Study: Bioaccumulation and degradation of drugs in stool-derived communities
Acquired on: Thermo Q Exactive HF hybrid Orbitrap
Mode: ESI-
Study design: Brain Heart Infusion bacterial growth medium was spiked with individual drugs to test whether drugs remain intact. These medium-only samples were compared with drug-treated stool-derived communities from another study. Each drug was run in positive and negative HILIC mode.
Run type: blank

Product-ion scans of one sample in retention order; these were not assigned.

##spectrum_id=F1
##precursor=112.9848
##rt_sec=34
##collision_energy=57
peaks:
68.995 (100)
112.985 (4)

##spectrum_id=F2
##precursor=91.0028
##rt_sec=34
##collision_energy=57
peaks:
70.190 (87)
84.013 (100)

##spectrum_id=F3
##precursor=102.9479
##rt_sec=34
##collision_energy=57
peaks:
59.298 (81)
75.823 (95)
79.625 (89)
87.924 (100)

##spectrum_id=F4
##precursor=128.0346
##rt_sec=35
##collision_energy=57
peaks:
66.854 (9)
75.825 (9)
110.863 (8)
119.539 (8)
128.035 (100)

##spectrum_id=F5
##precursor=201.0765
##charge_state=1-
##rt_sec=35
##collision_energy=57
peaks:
85.029 (87)
87.008 (78)
108.884 (52)
118.121 (58)
201.076 (100)

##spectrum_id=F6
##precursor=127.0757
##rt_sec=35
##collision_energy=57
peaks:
51.672 (40)
51.834 (42)
60.800 (50)
69.846 (39)
83.049 (100)
89.713 (42)

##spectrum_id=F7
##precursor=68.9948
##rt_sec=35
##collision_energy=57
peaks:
50.155 (4)
50.936 (3)
52.061 (4)
54.904 (4)
55.443 (4)
56.118 (4)
59.443 (4)
60.180 (4)
61.234 (4)
61.659 (4)
62.138 (4)
62.684 (4)
63.670 (4)
63.880 (4)
64.376 (4)
66.512 (4)
68.995 (100)

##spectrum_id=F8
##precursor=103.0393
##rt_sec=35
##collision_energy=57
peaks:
62.950 (9)
65.969 (9)
73.029 (100)
76.045 (9)
87.924 (18)

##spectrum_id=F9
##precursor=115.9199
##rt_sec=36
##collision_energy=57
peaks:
91.918 (15)
99.925 (75)
115.920 (100)

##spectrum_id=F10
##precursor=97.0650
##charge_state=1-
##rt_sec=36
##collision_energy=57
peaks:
78.958 (100)
79.956 (71)
97.065 (55)

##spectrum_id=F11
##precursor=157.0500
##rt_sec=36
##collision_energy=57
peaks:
59.013 (63)
113.060 (100)
141.027 (17)
157.051 (44)

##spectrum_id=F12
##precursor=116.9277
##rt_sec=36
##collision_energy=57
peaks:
86.564 (5)
93.221 (5)
99.925 (66)
116.928 (100)

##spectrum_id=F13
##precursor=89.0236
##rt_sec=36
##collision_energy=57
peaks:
55.656 (90)
59.428 (85)
65.700 (77)
89.024 (100)

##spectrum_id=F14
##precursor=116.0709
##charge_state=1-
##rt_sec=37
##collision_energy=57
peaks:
86.043 (13)
99.925 (100)
116.071 (79)

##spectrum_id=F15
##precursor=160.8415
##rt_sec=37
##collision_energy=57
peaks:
68.144 (12)
75.229 (13)
84.840 (11)
116.927 (21)
121.435 (12)
128.012 (16)
128.455 (11)
160.842 (100)

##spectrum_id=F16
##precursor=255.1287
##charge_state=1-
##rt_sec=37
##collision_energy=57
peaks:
57.975 (18)
66.009 (59)
70.916 (5)
99.997 (8)
111.030 (9)
143.003 (42)
145.104 (6)
161.019 (4)
255.129 (100)

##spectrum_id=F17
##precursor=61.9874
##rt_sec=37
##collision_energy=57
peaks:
51.677 (1)
52.857 (1)
61.987 (100)

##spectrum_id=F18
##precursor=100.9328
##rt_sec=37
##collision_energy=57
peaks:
62.113 (100)
68.179 (70)
100.933 (83)

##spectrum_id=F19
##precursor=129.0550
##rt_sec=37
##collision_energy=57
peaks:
52.636 (95)
56.918 (77)
64.438 (100)
85.028 (87)
116.301 (85)

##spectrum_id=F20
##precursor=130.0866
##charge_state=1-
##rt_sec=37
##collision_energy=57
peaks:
50.202 (8)
56.140 (7)
67.172 (7)
121.315 (7)
130.087 (100)

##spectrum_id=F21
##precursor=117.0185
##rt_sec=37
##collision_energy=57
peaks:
50.055 (4)
73.029 (11)
81.016 (4)
99.925 (100)

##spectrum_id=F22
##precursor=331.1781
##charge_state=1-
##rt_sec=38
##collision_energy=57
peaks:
74.082 (18)
215.117 (21)
245.165 (74)
292.127 (22)
331.177 (100)

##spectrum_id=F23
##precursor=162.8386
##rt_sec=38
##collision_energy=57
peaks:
59.022 (10)
85.983 (9)
88.041 (8)
88.060 (9)
92.995 (10)
118.992 (17)
162.838 (100)

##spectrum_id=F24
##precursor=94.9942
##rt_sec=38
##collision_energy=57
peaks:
54.235 (17)
56.102 (17)
56.700 (17)
61.520 (16)
62.797 (16)
71.215 (16)
77.862 (15)
79.349 (16)
90.664 (16)
94.994 (100)

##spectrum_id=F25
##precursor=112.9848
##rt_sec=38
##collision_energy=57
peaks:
68.995 (100)
112.985 (3)

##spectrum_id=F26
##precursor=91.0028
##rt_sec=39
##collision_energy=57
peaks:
50.815 (75)
72.042 (87)
75.371 (78)
75.821 (100)
88.716 (85)

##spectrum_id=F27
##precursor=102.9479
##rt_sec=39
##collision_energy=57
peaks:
57.034 (100)
68.771 (48)

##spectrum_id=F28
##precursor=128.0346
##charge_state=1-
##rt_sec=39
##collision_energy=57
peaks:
64.270 (7)
67.067 (7)
93.679 (8)
104.921 (8)
108.775 (8)
128.035 (100)

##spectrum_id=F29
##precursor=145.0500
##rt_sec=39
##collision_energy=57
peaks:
83.049 (56)
101.060 (100)
115.920 (78)
117.106 (21)
145.050 (63)

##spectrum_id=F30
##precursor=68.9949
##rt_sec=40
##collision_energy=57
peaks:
50.620 (6)
55.705 (6)
68.995 (100)

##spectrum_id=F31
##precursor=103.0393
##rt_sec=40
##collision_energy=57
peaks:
54.435 (21)
57.034 (83)
70.585 (21)
79.627 (19)
81.459 (22)
103.039 (100)

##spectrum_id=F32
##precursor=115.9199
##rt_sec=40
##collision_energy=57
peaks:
62.917 (12)
99.925 (73)
115.920 (100)

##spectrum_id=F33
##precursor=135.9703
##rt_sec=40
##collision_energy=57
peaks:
56.477 (22)
57.024 (18)
68.507 (18)
75.821 (23)
85.277 (18)
96.486 (22)
120.301 (22)
135.970 (100)

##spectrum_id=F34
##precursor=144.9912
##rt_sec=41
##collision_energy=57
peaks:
80.995 (6)
83.049 (18)
101.060 (100)
115.920 (21)

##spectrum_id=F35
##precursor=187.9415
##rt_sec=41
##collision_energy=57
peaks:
61.987 (36)
99.925 (20)
115.920 (7)
141.867 (100)
159.878 (85)

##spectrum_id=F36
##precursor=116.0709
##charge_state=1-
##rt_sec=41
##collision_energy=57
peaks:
52.979 (14)
98.997 (12)
99.925 (100)
116.071 (76)

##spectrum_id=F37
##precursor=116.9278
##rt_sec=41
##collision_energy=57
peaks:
73.029 (7)
89.980 (5)
99.925 (74)
116.928 (100)

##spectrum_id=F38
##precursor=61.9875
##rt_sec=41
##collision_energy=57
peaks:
61.987 (100)

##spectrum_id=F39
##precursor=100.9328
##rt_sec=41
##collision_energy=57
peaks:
62.793 (55)
68.971 (55)
87.818 (59)
90.464 (64)
100.933 (100)

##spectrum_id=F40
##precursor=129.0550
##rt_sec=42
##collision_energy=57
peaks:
53.822 (60)
54.452 (64)
68.995 (100)
81.155 (59)
85.029 (74)
115.129 (62)

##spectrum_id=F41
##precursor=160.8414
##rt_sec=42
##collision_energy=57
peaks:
57.165 (10)
65.334 (11)
73.526 (11)
78.698 (12)
116.928 (18)
156.134 (11)
160.842 (100)

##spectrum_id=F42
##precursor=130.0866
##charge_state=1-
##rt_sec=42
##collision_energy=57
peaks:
68.334 (6)
75.823 (7)
123.449 (6)
130.087 (100)

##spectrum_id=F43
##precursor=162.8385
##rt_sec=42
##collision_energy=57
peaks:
58.292 (13)
60.630 (11)
75.815 (13)
118.459 (10)
134.042 (10)
162.838 (100)

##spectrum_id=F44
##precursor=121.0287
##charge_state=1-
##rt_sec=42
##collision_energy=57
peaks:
58.435 (12)
61.894 (15)
63.832 (12)
67.677 (13)
74.289 (15)
121.029 (100)

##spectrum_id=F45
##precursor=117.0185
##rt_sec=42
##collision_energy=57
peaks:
73.029 (14)
73.038 (5)
99.925 (100)

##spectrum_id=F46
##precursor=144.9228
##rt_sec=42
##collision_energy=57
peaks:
73.053 (35)
101.060 (100)
115.920 (99)

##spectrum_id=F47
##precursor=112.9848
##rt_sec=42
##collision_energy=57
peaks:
68.995 (100)
112.985 (3)

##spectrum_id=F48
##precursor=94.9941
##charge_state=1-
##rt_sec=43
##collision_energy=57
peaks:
63.043 (19)
76.969 (19)
84.015 (22)
94.994 (100)

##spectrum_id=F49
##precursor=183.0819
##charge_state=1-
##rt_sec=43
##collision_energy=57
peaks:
68.995 (12)
94.916 (11)
112.985 (14)
116.874 (7)
139.092 (83)
183.082 (100)

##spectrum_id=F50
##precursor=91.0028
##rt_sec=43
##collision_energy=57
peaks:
56.379 (100)

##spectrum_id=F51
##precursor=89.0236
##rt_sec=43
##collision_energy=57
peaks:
52.934 (28)
55.748 (29)
56.877 (33)
59.013 (100)
89.024 (71)

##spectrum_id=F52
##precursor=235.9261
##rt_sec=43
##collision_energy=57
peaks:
50.673 (56)
57.689 (51)
102.948 (72)
103.919 (100)
118.470 (85)
146.937 (62)

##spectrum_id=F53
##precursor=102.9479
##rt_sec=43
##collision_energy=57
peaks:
57.034 (100)
62.973 (46)
73.946 (50)

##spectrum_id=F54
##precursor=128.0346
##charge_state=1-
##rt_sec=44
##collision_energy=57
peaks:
51.402 (7)
88.270 (8)
93.610 (8)
95.825 (9)
113.489 (10)
128.035 (100)

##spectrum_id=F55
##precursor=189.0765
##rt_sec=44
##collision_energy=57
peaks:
59.013 (56)
71.013 (46)
85.029 (19)
86.901 (15)
87.044 (21)
100.953 (88)
100.969 (21)
144.943 (39)
144.959 (100)
169.007 (22)
189.077 (26)

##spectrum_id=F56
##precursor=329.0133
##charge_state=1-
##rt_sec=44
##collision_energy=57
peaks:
52.967 (60)
107.133 (66)
116.078 (81)
239.016 (100)
283.008 (75)

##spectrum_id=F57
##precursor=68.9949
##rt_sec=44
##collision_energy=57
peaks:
55.810 (4)
68.995 (100)

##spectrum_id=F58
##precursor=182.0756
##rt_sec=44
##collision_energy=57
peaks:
68.995 (26)
138.085 (93)
163.024 (23)
182.076 (100)

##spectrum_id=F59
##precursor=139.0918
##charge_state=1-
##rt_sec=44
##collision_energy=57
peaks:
71.590 (46)
84.016 (47)
92.903 (48)
104.602 (48)
123.307 (49)
123.731 (46)
139.092 (100)

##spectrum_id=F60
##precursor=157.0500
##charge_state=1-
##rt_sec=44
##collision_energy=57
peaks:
91.993 (15)
113.060 (100)
152.140 (16)
157.050 (40)

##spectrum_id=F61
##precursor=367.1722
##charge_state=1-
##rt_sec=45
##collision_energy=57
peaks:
64.498 (22)
79.938 (22)
81.458 (29)
110.851 (24)
126.372 (25)
148.313 (26)
183.082 (100)
189.311 (26)
222.382 (26)

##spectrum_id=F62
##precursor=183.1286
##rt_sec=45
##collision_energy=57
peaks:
136.070 (2)
139.066 (1)
139.092 (100)
139.122 (2)
183.129 (2)

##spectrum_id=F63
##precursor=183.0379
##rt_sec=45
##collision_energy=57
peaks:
136.070 (2)
139.061 (2)
139.092 (100)
139.117 (1)
183.035 (2)
